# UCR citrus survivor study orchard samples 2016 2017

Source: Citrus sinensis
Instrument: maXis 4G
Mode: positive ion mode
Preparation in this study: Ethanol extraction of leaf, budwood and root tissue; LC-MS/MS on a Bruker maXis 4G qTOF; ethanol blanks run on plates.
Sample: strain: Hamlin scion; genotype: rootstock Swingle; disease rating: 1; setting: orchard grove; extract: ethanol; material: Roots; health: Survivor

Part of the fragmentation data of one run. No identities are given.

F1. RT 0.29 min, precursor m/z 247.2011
247.202=28
229.017=6
174.040=8
158.999=5
130.084=8
116.070=13
105.118=4
104.105=100

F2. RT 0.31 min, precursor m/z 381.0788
381.080=100
379.158=1
362.961=2
338.086=1
322.130=1
288.192=1
287.049=2
287.021=1
274.984=2
258.052=1
250.036=1
246.993=1
232.040=1
221.010=1
219.079=1
218.138=2
215.017=2
187.073=1
170.044=1
160.079=4
133.059=2
130.089=3
129.020=2
123.043=1
121.058=1
118.084=1
117.074=2
116.069=11

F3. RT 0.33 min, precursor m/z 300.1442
300.144=34
138.093=15
122.068=7
121.064=100
116.069=5

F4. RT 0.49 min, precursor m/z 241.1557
241.153=100
232.047=6
217.038=6
204.988=4
203.995=6
201.989=4
196.097=7
195.021=5
194.081=4
191.027=5
189.052=4
182.079=5
179.973=3
179.062=6
129.066=6

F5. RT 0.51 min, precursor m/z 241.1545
241.155=100
223.098=11
223.049=7
219.017=6
203.074=14
196.093=8
190.062=6
189.051=6
187.039=5
185.045=5
181.030=6
172.092=6
166.049=7
159.046=8
151.036=7
142.023=13
141.070=8
123.045=7
121.062=4
105.034=8

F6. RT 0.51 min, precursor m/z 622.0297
622.028=100
559.071=4
558.008=5
540.120=5
540.010=8
477.997=11
455.993=7
393.841=4
366.885=4
356.963=4
353.090=6
337.111=4
331.953=6
329.958=4
327.180=5
321.031=4
291.939=5
290.088=4
289.087=13
273.006=5
247.926=9
243.943=4
225.038=5
212.913=4
206.961=4
204.968=5
204.050=4
187.946=4

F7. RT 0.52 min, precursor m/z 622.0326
622.030=100
558.016=4
540.005=8
495.917=5
475.983=6
453.143=3
415.978=4
413.989=2
392.028=3
388.992=2
374.992=3
357.131=4
355.085=4
354.091=3
353.084=6
328.939=3
325.945=3
311.956=4
307.041=3
301.001=2
292.040=2
289.093=13
268.082=3
246.919=3
204.972=2
189.061=3
173.015=3
136.066=2

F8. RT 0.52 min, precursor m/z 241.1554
241.152=100
213.161=8
212.065=8
201.054=14
190.961=15
175.044=4
165.165=8
159.117=11
158.069=9
157.987=10
155.085=7
151.103=9
133.033=7
130.048=11
126.078=9
120.079=10

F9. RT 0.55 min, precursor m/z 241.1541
241.155=100
234.992=7
228.004=12
222.045=10
204.072=8
203.775=7
193.964=11
187.972=5
170.055=6
109.029=12
98.063=8

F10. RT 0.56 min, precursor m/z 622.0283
622.029=100
577.000=5
557.969=3
540.011=4
477.985=4
477.924=5
455.971=6
419.163=3
398.977=4
355.059=5
353.167=8
353.081=4
353.049=3
350.941=4
349.979=3
339.265=5
313.967=3
290.091=8
289.087=23
285.953=3
246.923=4
245.938=7
208.039=3
204.984=4
188.089=3
182.971=4
174.974=3
173.015=4

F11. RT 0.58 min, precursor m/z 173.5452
172.044=18
171.043=100
162.036=31
149.960=12
148.043=8
116.983=6
115.000=8
114.055=5
113.941=8
92.002=13

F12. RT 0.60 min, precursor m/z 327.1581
327.157=100
325.082=7
297.110=18
285.109=17
272.100=15
271.098=13
270.061=7
262.079=9
255.065=7
240.085=11
239.071=29
237.063=8
230.080=7
229.066=7
216.993=7
211.099=8
211.077=7
199.077=6
198.048=6
183.092=8
181.062=9
150.040=6
149.040=7
145.051=12
135.076=11
129.068=7
127.043=8
121.030=7

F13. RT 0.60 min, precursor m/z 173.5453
172.043=8
171.041=100
165.010=7
162.036=30
158.994=10
157.974=6
156.073=5
155.973=7
155.038=7
151.012=6
150.012=17
143.001=6
139.035=9
135.074=7
131.925=5
126.026=9
124.990=5
115.948=7
99.050=8
97.028=20
91.056=6
86.038=7

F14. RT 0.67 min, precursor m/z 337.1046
337.107=100
335.097=9
331.998=4
328.884=5
326.930=4
301.053=4
297.996=4
296.882=5
296.051=4
293.001=4
291.980=4
284.987=5
275.869=4
275.042=4
260.948=4
247.030=3
233.059=3
230.042=7
214.012=7
192.068=7
159.022=4
156.074=14
142.942=8
91.039=6

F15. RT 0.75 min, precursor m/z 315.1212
297.107=12
296.902=7
295.072=10
292.905=8
284.933=6
257.075=7
249.057=7
245.086=7
232.105=7
212.048=7
200.138=9
196.049=5
189.034=7
169.977=9
150.041=9
149.059=100
148.050=10
135.058=10
135.043=10
122.036=5
121.032=9
111.043=10

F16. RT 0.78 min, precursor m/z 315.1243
313.139=6
304.889=8
297.188=6
277.983=5
276.184=5
276.061=9
274.098=5
273.900=4
271.099=7
266.914=8
261.216=7
255.103=8
230.062=7
207.050=6
179.051=7
165.056=8
151.038=5
150.064=17
149.060=100
145.103=8
135.064=13
121.029=21
105.032=14
84.081=8

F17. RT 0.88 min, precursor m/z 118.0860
118.087=100
118.069=20
118.048=12
117.976=5

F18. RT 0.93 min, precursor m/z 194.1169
194.118=100
184.049=14
178.024=6
177.057=11
166.983=9
166.952=11
154.972=11
153.010=14
135.040=10
121.062=9

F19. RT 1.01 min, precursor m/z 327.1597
327.162=100
312.134=6
311.146=7
309.060=6
295.124=5
285.107=14
274.848=5
271.095=9
263.987=5
259.099=10
255.062=9
253.082=6
241.044=13
239.064=9
237.740=7
230.056=5
225.095=8
212.084=6
203.033=6
197.084=5
181.067=6
163.056=11
161.061=8
155.056=8
150.088=6
145.087=7
107.087=5
101.060=6

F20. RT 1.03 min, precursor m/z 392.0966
392.095=100
357.074=5
355.087=5
349.018=6
345.106=8
332.043=5
319.199=6
301.027=5
294.176=6
272.974=8
263.035=7
257.990=9
256.033=4
232.065=3
231.040=8
230.882=8
230.046=22
210.108=9
203.049=7
200.093=5
193.130=8
190.884=7
176.986=5
175.110=6
170.025=7
164.043=4
163.040=7
93.051=6

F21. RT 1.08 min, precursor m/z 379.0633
379.061=100
359.985=7
359.086=7
349.818=9
313.144=9
313.119=5
305.042=6
295.005=5
291.055=5
290.030=8
269.078=7
243.107=5
237.042=10
234.989=7
234.082=9
233.029=34
220.115=7
217.060=8
215.069=6
215.007=7
199.020=11
193.021=8
173.060=6
169.031=7
158.998=6
147.044=8
141.029=10
113.041=6

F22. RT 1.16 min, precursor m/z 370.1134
370.116=67
364.006=9
351.113=11
340.042=11
337.134=10
327.162=39
317.070=11
305.064=13
277.040=10
259.096=10
250.996=13
246.007=11
214.032=11
209.067=45
208.061=100
203.184=10
203.046=9
193.039=32
183.061=9
177.040=9
173.022=11
163.149=13
163.039=9
147.044=86
146.063=10
145.046=10
136.871=9
127.036=11

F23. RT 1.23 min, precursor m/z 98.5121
98.514=24
96.009=52
88.385=6
87.510=21
87.004=100

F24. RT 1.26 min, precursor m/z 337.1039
337.104=100
335.146=8
317.936=6
317.130=10
315.192=6
314.860=6
298.138=7
296.055=10
289.070=6
288.075=8
246.049=8
245.985=12
244.065=7
238.046=7
236.934=6
214.089=11
203.180=11
188.056=8
185.994=16
181.087=9
160.078=10
157.071=6
151.113=8
149.049=7
147.044=43
120.080=10
111.077=10
105.033=7

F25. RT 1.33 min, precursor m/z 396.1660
396.163=80
376.022=5
321.658=7
306.003=5
291.090=7
261.994=5
257.055=6
248.056=6
235.115=10
234.111=100
232.094=6
227.120=5
224.988=5
203.099=5
191.095=6
190.086=37
177.056=11
175.064=14
163.061=5
161.020=7
153.054=7
147.047=16
145.028=6
144.935=5
143.069=6
138.971=5
138.097=6
116.070=8

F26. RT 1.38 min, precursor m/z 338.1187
323.103=6
297.098=6
261.049=5
245.123=6
231.069=8
203.117=4
200.019=5
189.095=5
176.124=7
176.068=10
163.073=5
160.095=5
155.036=5
148.046=19
147.044=100
146.075=4
122.028=5
116.067=6

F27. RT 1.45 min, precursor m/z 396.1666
396.169=100
381.155=5
375.185=5
352.144=9
315.124=6
313.127=8
290.049=5
287.085=5
279.023=5
262.039=6
257.081=8
244.098=5
236.096=10
234.111=38
231.057=6
216.108=8
214.088=5
203.026=6
197.080=5
195.054=6
190.085=5
189.077=8
177.051=7
163.041=8
155.108=5
145.027=4
85.068=5
85.030=15

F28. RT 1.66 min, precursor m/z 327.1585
327.161=100
317.026=6
311.112=6
303.033=5
298.121=6
297.112=11
286.131=7
285.108=8
281.119=6
281.065=5
271.097=16
271.011=7
259.097=6
253.082=8
241.053=13
240.076=11
239.068=9
227.073=10
213.053=11
207.137=6
205.014=7
193.051=9
180.033=5
161.059=11
153.073=6
143.086=7
109.030=7
85.029=14

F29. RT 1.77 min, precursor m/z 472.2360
470.146=38
469.225=16
469.168=41
469.134=33
457.203=23
428.169=18
382.189=13
366.132=12
327.059=12
325.119=29
323.113=14
281.115=14
272.963=13
251.091=19
250.096=12
237.023=12
216.037=17
207.066=100
179.069=23
177.054=16
176.041=13
175.124=17
175.042=32
150.088=14
147.047=23
145.048=12
139.072=12
131.110=42

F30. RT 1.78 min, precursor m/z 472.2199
472.216=100
470.137=9
469.166=11
469.123=10
459.205=3
457.205=3
422.829=3
330.074=3
317.082=3
300.028=3
285.124=3
246.085=3
222.078=19
208.067=4
207.062=17
195.117=4
177.136=3
177.079=3
177.056=3
176.071=14
175.040=11
172.067=3
165.069=3
155.069=3
145.137=3
131.104=8
130.065=5
127.040=3
